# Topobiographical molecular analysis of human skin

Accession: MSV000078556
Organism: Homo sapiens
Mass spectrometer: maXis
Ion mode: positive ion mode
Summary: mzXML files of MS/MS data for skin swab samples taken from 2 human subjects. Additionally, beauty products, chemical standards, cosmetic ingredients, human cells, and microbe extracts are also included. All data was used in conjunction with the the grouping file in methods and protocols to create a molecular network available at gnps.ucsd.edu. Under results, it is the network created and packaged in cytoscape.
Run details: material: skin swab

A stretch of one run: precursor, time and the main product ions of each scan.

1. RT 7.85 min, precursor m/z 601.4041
599.4199 38
598.9180 56
598.4181 43
592.8794 4
592.3724 13
590.9019 7
590.4034 8
589.8973 12
312.2968 29
311.2927 100

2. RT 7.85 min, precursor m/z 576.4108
576.4023 100
570.8705 6
570.3649 13
568.8924 7
568.3903 14
567.8875 23
312.2968 20
311.2942 90
133.0857 6

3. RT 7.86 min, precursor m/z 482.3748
482.3689 61
477.3381 22
476.8349 58
476.3330 55
475.3539 12
474.8558 26
474.3559 42
473.8543 100
465.3356 10
351.2004 14
348.7211 15
254.1416 7
133.0837 13
111.1146 9

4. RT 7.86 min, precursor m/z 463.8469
463.8405 94
456.3312 25
455.8298 57
455.3253 100
454.8236 27
454.3186 35
453.8538 29
452.8496 27
383.3121 69
243.1733 35
231.1953 23
214.1542 42
173.1517 52
115.1107 43

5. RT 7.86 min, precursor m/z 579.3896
579.3815 60
577.4080 22
576.9026 43
576.4017 31
570.8708 8
570.3666 12
568.8962 5
568.3886 9
567.8886 15
312.2953 22
311.2923 100
133.0858 7

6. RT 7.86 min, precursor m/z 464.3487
462.8290 25
456.3263 22
455.8277 73
455.3250 100
454.3197 30
453.3498 38
383.3104 47
329.1827 25
298.7425 20
243.1754 22
214.1557 29
173.1508 49
117.0905 25
115.1118 24

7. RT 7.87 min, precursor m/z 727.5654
725.4755 61
724.4565 83
723.4679 80
687.3170 59
651.9141 59
585.2574 61
508.2192 66
504.3228 63
503.3067 80
472.2908 63
365.1358 100
335.1304 61
257.1597 66
177.1125 95

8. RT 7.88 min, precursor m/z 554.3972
554.3889 70
548.8545 7
548.3540 9
546.8805 7
546.3776 16
545.8755 26
312.2977 18
311.2932 100

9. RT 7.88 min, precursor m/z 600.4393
600.4311 100
594.3925 5
592.4187 9
591.9199 13
312.2946 29
311.2934 90
133.0852 5

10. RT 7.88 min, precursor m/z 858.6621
858.6530 100
842.6275 3
841.6216 9
591.3578 1
383.3519 1
340.3260 1
339.3257 2
311.2991 1
265.1617 1
221.1360 1
177.1085 2
133.0871 1
97.0995 1
95.0849 1

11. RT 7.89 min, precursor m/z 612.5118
612.5045 100
597.4780 3
596.4821 18
595.4771 45
551.4475 3
371.2289 9
357.3339 6
313.3092 8
311.2938 5
309.1896 3
265.1648 3
221.1368 3
177.1114 5
133.0855 10

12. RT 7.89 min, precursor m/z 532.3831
532.3758 69
529.8834 6
526.8439 11
526.3419 21
524.8667 10
524.3641 27
523.8631 51
313.2944 5
312.2948 24
311.2934 100
133.0833 7
99.0423 4

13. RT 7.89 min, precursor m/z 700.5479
700.5554 100
698.4985 7
684.5315 14
683.5278 24
459.2768 7
357.3377 7
337.1040 4
313.3073 3
283.2594 7
265.1619 4
221.1369 4
177.1114 7
133.0859 6
117.0874 5

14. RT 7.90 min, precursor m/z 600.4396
600.4322 100
598.9135 8
598.4812 11
598.4070 16
592.4120 6
591.9191 11
591.4390 8
377.2133 6
365.1319 7
313.2954 6
312.2954 16
311.2933 76
133.0861 12
101.0571 7

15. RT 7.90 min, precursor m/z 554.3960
552.4677 5
548.8983 6
548.8546 6
548.3933 16
548.3453 8
547.8902 33
546.8766 5
546.3758 8
545.8784 14
471.3735 7
313.2943 5
312.2948 28
311.2921 100
133.0840 9

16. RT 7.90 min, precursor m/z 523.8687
523.8654 29
521.7986 10
521.2911 7
521.2118 7
519.3865 7
518.3772 8
517.8852 11
515.3432 6
512.8184 6
505.3549 7
407.2888 7
312.2973 16
311.2933 100
127.0760 6

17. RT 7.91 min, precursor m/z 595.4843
595.4769 88
372.2343 21
371.2271 36
357.3341 20
313.3085 36
311.2949 46
283.1761 13
269.2791 16
265.1644 29
225.2533 17
178.1126 18
177.1110 79
155.1795 23
133.0833 100

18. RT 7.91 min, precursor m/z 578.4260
576.9039 6
576.3950 8
572.8922 4
572.3823 5
570.9049 8
570.4053 31
569.9062 17
567.8903 4
312.2974 21
311.2929 100
133.0829 6

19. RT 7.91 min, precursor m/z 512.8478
510.8622 12
510.3628 21
506.3220 5
505.8331 4
504.8313 13
504.3273 36
503.3510 4
502.8494 6
502.3488 20
501.8476 24
312.2970 19
311.2937 100
177.1135 5

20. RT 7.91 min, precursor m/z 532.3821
530.4148 6
530.2706 8
529.4056 7
529.2758 12
527.3393 10
526.8437 11
526.3772 12
526.3322 23
525.8730 13
524.3608 16
523.8610 24
450.3792 5
312.2990 26
311.2922 100

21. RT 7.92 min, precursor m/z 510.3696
510.3638 44
505.3304 7
504.8262 15
504.3246 33
502.8520 6
502.3488 19
501.8507 39
485.8195 5
429.3428 7
428.3421 18
427.3383 32
312.2978 26
311.2931 100
99.0444 6

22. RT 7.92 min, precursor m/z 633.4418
633.4344 100
631.4840 13
561.3586 11
408.9315 5
373.1675 5
338.2459 5
325.3289 5
321.1397 5
311.2928 12
226.9480 5
214.1324 5
155.1010 5
153.1659 5
140.0730 6

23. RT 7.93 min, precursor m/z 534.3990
534.3918 63
532.3751 5
528.8604 8
528.3574 11
526.8806 6
526.3810 19
525.8787 24
313.3015 6
312.2960 27
311.2939 100
133.0852 5

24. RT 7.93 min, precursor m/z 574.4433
574.4372 100
572.4836 2
571.4873 6
568.9028 2
567.8802 2
554.4627 4
539.3579 2
312.2940 4
311.2927 10
308.1417 2
283.1746 2
263.1437 2
241.1262 2
178.1105 2

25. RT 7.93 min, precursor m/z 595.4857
595.4772 81
593.4244 27
569.8494 28
552.4515 39
551.4612 40
371.2329 28
353.2159 28
314.3006 27
313.3065 45
311.2943 58
269.2864 42
265.1622 28
177.1112 29
133.0840 100

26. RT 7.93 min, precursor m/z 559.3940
557.4089 21
556.9070 38
556.4070 48
550.8713 7
550.3724 6
549.3900 6
548.8973 7
548.3961 10
547.8918 16
313.2946 5
312.2960 30
311.2934 100
133.0843 5
123.1203 5

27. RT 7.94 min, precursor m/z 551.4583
358.3483 11
357.3332 26
328.2065 14
327.1984 100
313.3083 37
311.2913 70
283.1726 13
265.1641 12
239.1511 14
225.2566 27
221.1362 22
177.1109 38
155.1756 22
133.0850 73

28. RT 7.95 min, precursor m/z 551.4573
508.4200 38
507.4283 37
463.3971 26
358.3385 24
357.3341 28
328.2029 27
327.2044 77
313.3067 55
311.2924 70
269.2804 23
225.2569 49
221.1361 73
177.1122 62
133.0858 100

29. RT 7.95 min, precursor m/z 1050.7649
1050.7509 100
964.6345 4
963.6194 7
919.5939 5
529.2692 4
312.2975 27
311.2937 94

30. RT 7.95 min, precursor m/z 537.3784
535.3951 20
534.8913 37
534.3894 29
531.8890 4
528.8596 13
528.3524 20
526.8812 9
526.3799 13
525.8790 19
312.2972 36
311.2931 100
177.1074 7
133.0831 5

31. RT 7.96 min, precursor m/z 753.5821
753.5718 58
752.0779 79
751.5740 100
743.5718 34
371.2347 36
272.1925 45
269.7177 36
233.1761 37
231.1935 38
185.1311 37
177.1116 27
173.1520 85
115.1111 46
97.0983 27

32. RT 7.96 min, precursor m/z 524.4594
509.4300 4
508.4279 27
507.4246 100
313.3089 9
283.1746 18
177.1111 9
133.0851 11

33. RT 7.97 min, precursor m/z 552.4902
552.4829 100
546.3610 10
517.3359 9
509.4311 7
508.4314 9
507.4289 32
507.2886 7
475.2117 7
471.3608 17
327.1989 9
313.3048 7
311.2924 14
129.0943 8
123.1113 7

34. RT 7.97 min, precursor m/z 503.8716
503.8661 31
502.3447 9
501.3499 18
496.3579 8
428.3360 9
427.3376 93
423.3828 20
422.3818 47
406.3590 16
405.3563 52
312.2935 35
311.2936 100
195.1189 17
133.0836 8

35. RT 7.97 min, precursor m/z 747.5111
747.5025 100
347.2713 9
298.7394 11
269.7189 9
243.1783 11
241.2021 15
233.1728 13
232.1798 10
231.1924 18
221.1421 10
185.1310 10
173.1515 30
117.0898 24
115.1100 10

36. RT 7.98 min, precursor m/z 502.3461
502.3489 8
422.3839 7
406.3612 16
405.3544 100
400.1938 6
312.2923 16
311.2904 51
221.1421 9
199.1188 6
195.1207 9
184.0532 6
183.0620 6
177.1124 15
133.0865 7

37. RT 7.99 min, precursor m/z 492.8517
492.8472 54
490.8613 7
490.3670 9
485.3416 10
484.8311 14
484.3324 29
482.8637 8
482.3527 19
481.8542 21
313.2983 8
312.2960 25
311.2924 100
267.2686 8
173.1485 7

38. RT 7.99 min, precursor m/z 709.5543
707.4817 30
706.4863 47
706.3755 27
666.5261 41
383.3524 38
366.1363 53
365.1327 100
283.2614 70
274.1637 33
224.0817 29
186.1278 33
177.1085 63
151.1084 30
133.0832 79

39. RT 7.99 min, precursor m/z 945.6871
941.6104 5
864.5567 7
700.7146 6
407.2926 7
312.2948 17
311.2912 100
309.1880 6
292.2182 6
289.2384 9
253.0253 5
231.1898 5
224.0728 5
173.1503 13
133.0858 7

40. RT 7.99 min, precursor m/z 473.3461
471.3601 21
470.8285 19
462.8141 22
407.2966 15
340.2085 11
313.2993 7
312.2949 23
311.2931 100
291.2102 11
257.2298 8
218.1073 6
133.0859 9
117.0917 7
107.0854 6

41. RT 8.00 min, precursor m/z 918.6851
918.6729 79
901.6492 5
312.2962 16
311.2935 100

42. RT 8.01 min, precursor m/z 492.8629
492.8584 99
490.3825 32
485.3459 29
484.8453 76
484.3442 100
482.3706 36
481.8651 73
311.2923 47
272.1930 26
243.1749 36
231.1943 26
173.1525 95
117.0901 30
115.1099 31

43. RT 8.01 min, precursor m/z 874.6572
874.6449 88
857.6178 8
313.2995 4
312.2960 19
311.2935 100

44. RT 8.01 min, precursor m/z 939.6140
939.6020 100
937.5632 5
935.5885 4
880.5928 5
472.3712 5
471.3642 6
463.3720 4
311.3604 4
311.2883 4
289.2384 5
277.2039 4
227.1983 5
173.1485 10
115.1121 4

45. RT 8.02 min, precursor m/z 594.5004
594.4928 100
579.4716 7
578.4704 26
577.4674 88
515.3949 5
471.3658 4
384.3521 5
383.3517 6
339.3283 6
327.1987 15
265.1624 7
221.1359 10
177.1099 5
133.0850 10

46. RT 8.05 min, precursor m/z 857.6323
857.6277 31
855.5771 21
854.5510 21
853.5406 29
531.4170 16
338.7286 11
313.2989 14
312.2951 31
311.2931 100
265.1661 13
231.1934 15
227.2069 10
159.1331 11
133.0846 18

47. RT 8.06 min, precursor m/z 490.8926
484.8498 33
484.3471 65
482.8734 22
482.3701 59
481.8698 100
298.7394 15
272.1965 16
269.7187 15
243.1737 19
231.1937 16
214.1534 18
173.1536 40
117.0904 17
115.1110 22

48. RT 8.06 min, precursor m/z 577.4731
577.4654 100
575.3311 54
570.8743 41
533.4415 47
495.3397 36
365.1314 53
333.1897 44
327.1979 73
311.2959 51
243.1398 39
177.1110 41
157.1255 43
137.1285 60
133.0836 83

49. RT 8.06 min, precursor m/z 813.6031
813.5943 36
811.5307 8
770.5676 8
573.3053 8
355.3214 10
312.2983 30
311.2930 100
310.1876 9
309.2718 10
265.1618 8
221.1322 12
133.0841 19
110.1082 7
90.0587 7

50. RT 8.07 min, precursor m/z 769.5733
769.5624 100
767.5452 6
765.5914 5
571.8250 4
459.3134 4
409.3940 4
313.3039 6
312.2969 43
311.3430 4
311.2927 81
175.0876 4
171.1417 5
133.0856 7
125.1314 4

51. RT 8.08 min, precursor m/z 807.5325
807.5221 100
805.5095 9
804.5393 8
716.5020 7
702.3052 7
442.2877 7
441.3098 7
311.3004 15
294.1861 8
254.1748 9
232.1985 8
184.0614 7
135.0436 7
118.0899 7

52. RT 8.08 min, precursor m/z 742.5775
742.5671 60
313.2982 4
312.2964 24
311.2939 100
173.1539 4

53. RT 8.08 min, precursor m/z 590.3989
587.4066 8
577.4667 15
515.3932 24
511.4352 36
510.4341 100
495.4154 9
494.4139 28
493.4093 72
365.1372 8
311.2944 9
283.1772 12
221.1333 8
220.1086 7
124.9869 7

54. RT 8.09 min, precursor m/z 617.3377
617.3290 100
611.9086 5
539.4645 6
538.4666 8
514.3808 5
497.3811 12
425.3334 5
361.2745 7
312.2874 6
311.2903 5
283.2700 7
151.0327 6
142.9380 5
101.0583 7

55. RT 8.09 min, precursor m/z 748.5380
748.5270 100
745.5734 8
744.5725 10
405.3154 7
312.2945 7
311.2924 14
298.7400 14
269.7165 13
233.1740 9
231.1954 11
214.1553 9
173.1529 19
117.0885 7
115.1113 8

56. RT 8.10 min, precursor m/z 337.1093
335.1851 100
151.0938 71

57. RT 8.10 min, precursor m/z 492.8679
492.8619 100
490.4442 24
490.3854 14
484.8470 42
484.3476 47
482.3721 27
481.8706 48
272.1947 15
243.1764 16
233.1724 14
231.1946 23
214.1534 15
173.1528 29
115.1094 14

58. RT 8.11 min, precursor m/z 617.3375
617.3286 100
572.4225 6
539.4693 5
538.4651 19
538.3768 6
537.4352 6
537.3871 5
498.3858 6
497.3812 6
469.3598 5
199.1281 5
151.0278 8
142.9362 6
116.0828 4

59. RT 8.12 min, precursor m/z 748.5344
748.5245 100
744.5757 17
647.4711 16
629.4534 16
327.7580 19
298.7392 23
289.2356 23
233.1730 22
231.1936 37
214.1521 35
174.1540 21
173.1532 72
117.0920 22
115.1112 39

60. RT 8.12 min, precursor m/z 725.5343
725.5258 100
722.3514 10
717.0110 10
663.2220 11
661.3466 10
642.5009 10
630.8980 10
312.2961 10
311.2927 52
283.2563 13
241.1537 10
177.1104 9
153.0946 10
133.0839 37
